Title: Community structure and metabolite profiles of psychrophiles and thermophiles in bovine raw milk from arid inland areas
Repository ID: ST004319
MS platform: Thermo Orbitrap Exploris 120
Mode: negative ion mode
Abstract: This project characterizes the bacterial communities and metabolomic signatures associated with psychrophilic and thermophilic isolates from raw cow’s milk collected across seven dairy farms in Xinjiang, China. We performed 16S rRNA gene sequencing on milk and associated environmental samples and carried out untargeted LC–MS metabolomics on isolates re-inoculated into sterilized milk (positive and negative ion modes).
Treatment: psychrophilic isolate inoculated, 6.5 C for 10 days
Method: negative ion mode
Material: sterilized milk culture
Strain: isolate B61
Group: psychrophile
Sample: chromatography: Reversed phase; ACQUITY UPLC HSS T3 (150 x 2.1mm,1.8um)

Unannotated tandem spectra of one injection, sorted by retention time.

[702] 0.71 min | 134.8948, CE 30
134.048:7 134.859:7 134.868:7 134.895:999

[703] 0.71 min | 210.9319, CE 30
62.139:858 85.760:720 101.565:668 109.619:636 169.674:819 174.955:999 194.520:760

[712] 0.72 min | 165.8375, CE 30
75.009:90 121.030:125 131.946:54 165.838:999

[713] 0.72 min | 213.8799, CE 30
93.522:67 177.903:999 182.708:57 189.568:55

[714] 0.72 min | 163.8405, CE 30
71.266:69 73.594:71 93.781:76 163.841:999

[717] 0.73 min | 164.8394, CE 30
75.009:41 121.030:30 164.839:999

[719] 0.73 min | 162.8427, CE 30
50.925:34 100.041:46 102.098:33 162.842:999

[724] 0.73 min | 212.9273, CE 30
115.022:107 156.944:229 174.954:453 176.950:999

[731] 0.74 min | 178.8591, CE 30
44.023:8 59.014:9 66.074:7 72.944:8 75.900:6 87.009:8 104.015:7 134.061:10 157.943:57 158.939:161 159.939:9 161.046:10 178.859:999

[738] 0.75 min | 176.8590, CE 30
155.948:66 156.943:582 158.941:73 176.859:999

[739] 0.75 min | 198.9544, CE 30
44.955:125 61.988:175 71.025:127 123.837:130 166.133:120 180.944:171 198.955:999

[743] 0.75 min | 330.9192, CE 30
54.899:327 56.061:343 58.040:357 93.108:374 168.112:320 258.923:807 276.933:999 299.131:290

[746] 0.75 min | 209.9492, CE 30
61.988:999 209.949:675

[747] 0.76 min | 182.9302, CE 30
55.842:43 61.988:999 73.452:42 81.671:36 143.559:38 182.930:943

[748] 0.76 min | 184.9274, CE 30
49.079:71 61.988:999 83.992:63 184.927:805

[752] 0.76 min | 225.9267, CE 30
61.988:999 225.927:444

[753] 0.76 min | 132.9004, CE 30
51.906:18 58.030:22 75.966:19 88.041:43 115.004:46 132.900:999

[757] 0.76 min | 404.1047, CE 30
61.988:999

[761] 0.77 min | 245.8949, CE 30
61.988:999 152.912:93 198.904:202 199.902:553 245.895:178

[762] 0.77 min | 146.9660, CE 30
61.988:999 67.895:23 73.098:24 76.944:25 87.009:37 146.966:27

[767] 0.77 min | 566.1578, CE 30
61.988:999

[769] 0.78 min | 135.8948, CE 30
99.926:32 135.895:999

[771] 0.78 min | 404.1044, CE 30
61.988:999 62.985:23 63.993:77

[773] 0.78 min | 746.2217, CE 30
118.159:959 137.884:891 348.197:999 355.321:864

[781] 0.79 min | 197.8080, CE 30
61.988:212 151.914:19 156.078:18 160.842:290 162.839:769 197.808:999

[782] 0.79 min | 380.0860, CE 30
59.385:803 64.581:999 78.852:762 81.433:782 101.003:853 141.834:770 326.034:839 351.548:811

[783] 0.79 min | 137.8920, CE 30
81.966:25 93.046:32 137.892:999

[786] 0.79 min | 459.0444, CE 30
116.929:999 117.929:24

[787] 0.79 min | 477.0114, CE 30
53.581:968 65.445:999 73.738:897 91.281:814 149.711:874 159.615:832 213.791:828

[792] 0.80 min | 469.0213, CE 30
58.862:21 63.579:22 126.905:999

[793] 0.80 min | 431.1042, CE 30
78.508:139 86.344:159 88.988:999 89.025:230 118.828:156 206.533:155 419.805:143

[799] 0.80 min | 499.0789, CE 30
76.515:196 83.613:189 105.510:201 108.935:221 109.792:200 119.500:238 156.963:999 233.258:227

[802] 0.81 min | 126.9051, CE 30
41.999:59 113.869:27 126.905:999

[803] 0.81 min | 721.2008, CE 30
174.332:752 192.774:891 300.469:740 379.082:999

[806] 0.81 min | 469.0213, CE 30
126.905:999

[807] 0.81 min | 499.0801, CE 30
88.125:344 156.964:999 194.970:355 217.162:383 230.026:390

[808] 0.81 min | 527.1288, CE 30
64.329:130 116.495:138 128.061:130 137.090:129 185.014:999 225.658:124

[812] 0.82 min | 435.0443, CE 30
92.928:999 167.635:95

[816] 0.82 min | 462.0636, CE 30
61.988:423 81.011:119 93.977:116 119.947:999 244.989:121 260.194:129 309.168:150

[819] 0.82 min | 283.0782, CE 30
61.988:999 121.001:175 209.908:212

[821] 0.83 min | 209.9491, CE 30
55.770:999

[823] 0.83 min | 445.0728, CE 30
61.989:999 102.957:568 138.082:252 330.125:277

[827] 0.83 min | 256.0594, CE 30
54.024:853 108.119:999 109.025:881 119.035:922

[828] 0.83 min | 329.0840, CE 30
52.356:809 55.329:779 60.618:729 61.988:913 62.413:755 62.462:695 75.291:999 82.308:731 134.675:902 160.680:851

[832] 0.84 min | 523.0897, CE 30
112.986:999 134.444:142 180.365:122 201.228:155 429.834:131

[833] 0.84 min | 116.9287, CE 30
59.014:41 73.029:80 116.929:999

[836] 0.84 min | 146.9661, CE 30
61.988:999 146.966:27

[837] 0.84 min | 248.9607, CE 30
50.331:30 61.003:29 61.626:32 64.324:27 94.540:30 112.986:999 138.938:27

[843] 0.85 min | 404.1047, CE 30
61.988:999

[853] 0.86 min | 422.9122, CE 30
99.971:23 112.986:123 218.923:39 218.950:999 286.938:163 358.143:27

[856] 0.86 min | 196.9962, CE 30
86.007:85 87.004:999 196.996:22

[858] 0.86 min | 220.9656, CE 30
64.226:81 89.182:74 112.986:999 176.649:75 203.801:92

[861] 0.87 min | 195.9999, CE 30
86.007:516 87.004:999

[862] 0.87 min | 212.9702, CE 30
86.007:113 87.004:999

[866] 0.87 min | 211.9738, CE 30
86.007:483 87.004:999

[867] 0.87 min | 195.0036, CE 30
86.007:999 87.004:511

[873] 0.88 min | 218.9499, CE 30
67.283:66 86.366:57 112.986:999 194.325:64

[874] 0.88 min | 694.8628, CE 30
93.030:51 218.951:209 286.938:999 354.926:357 439.977:45 620.125:48

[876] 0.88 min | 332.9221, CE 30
54.963:24 98.872:22 112.986:999

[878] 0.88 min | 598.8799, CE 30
77.033:69 112.088:67 187.092:73 218.951:486 258.943:307 286.937:999 286.974:87 326.931:252 354.926:139 382.458:69 406.236:70

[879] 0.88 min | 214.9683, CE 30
59.005:75 86.007:106 86.734:60 87.004:999

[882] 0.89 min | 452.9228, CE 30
112.986:999 113.990:108 180.974:122 228.965:39 278.107:39

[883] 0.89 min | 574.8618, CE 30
69.560:76 116.558:73 218.950:555 270.386:66 286.937:999 344.710:69

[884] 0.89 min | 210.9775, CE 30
50.032:55 86.007:999 87.004:418 88.032:54 129.038:66

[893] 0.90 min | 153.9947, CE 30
44.998:198 46.031:74 84.991:133 86.007:738 87.004:999 112.986:143

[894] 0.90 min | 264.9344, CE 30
76.295:401 112.986:999 117.793:383 191.580:355

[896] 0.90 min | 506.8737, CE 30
112.986:81 218.950:999 286.937:525

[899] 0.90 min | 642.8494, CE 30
218.949:386 286.937:999 354.924:163 364.672:81

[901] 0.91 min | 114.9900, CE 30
44.998:999 46.002:571 47.003:533 59.014:27 71.050:28 84.991:22 114.990:33

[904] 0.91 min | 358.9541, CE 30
58.083:596 87.004:999 103.894:550 112.986:917 154.991:591 251.120:530 331.705:519

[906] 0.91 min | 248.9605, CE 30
112.986:999

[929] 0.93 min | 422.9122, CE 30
88.079:39 109.007:33 112.986:120 151.083:34 218.950:999 256.960:42 286.937:191

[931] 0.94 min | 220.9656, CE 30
84.991:41 112.986:999

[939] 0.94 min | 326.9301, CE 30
74.307:195 78.235:214 80.382:229 110.209:202 117.366:218 124.746:197 144.440:212 190.956:999 210.293:208 281.245:209 310.393:255

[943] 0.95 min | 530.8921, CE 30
83.981:186 218.950:998 258.944:433 286.938:999 383.397:203 386.872:206 472.483:211

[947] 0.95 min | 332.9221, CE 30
112.986:999 165.090:224 283.223:274 322.155:327

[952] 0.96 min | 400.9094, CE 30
55.018:676 66.023:510 112.986:999 245.037:577

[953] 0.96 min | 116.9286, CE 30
79.987:26 116.929:999

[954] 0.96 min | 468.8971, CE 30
97.742:364 97.771:402 112.986:999 153.422:378 369.468:479

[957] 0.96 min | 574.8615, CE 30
129.097:193 140.922:198 195.000:208 218.951:671 276.229:227 286.938:999 305.042:200 408.763:200 424.489:224

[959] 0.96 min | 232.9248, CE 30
117.597:240 214.915:377 232.926:999

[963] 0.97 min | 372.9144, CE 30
54.958:616 73.989:555 112.986:999 180.164:570

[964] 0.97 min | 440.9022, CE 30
112.986:999 179.996:621 219.129:693 433.770:856

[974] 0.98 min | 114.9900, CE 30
40.982:152 44.998:999 46.002:666 47.003:608 72.973:189

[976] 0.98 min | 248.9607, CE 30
112.986:999

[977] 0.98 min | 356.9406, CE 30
112.986:999 159.698:186 234.017:193

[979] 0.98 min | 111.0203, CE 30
41.999:511 102.763:223 111.020:999

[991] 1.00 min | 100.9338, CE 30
55.019:26 57.035:118 59.014:181 73.030:420 100.934:999

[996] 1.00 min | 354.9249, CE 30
112.986:290 218.923:43 218.950:999

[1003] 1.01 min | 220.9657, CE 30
49.779:999 56.554:804 58.285:753 67.921:886 71.217:762 79.601:858 82.475:787 112.986:982 175.840:852

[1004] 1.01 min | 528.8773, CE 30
91.476:311 94.285:289 94.418:363 324.916:999 361.075:334 490.652:324
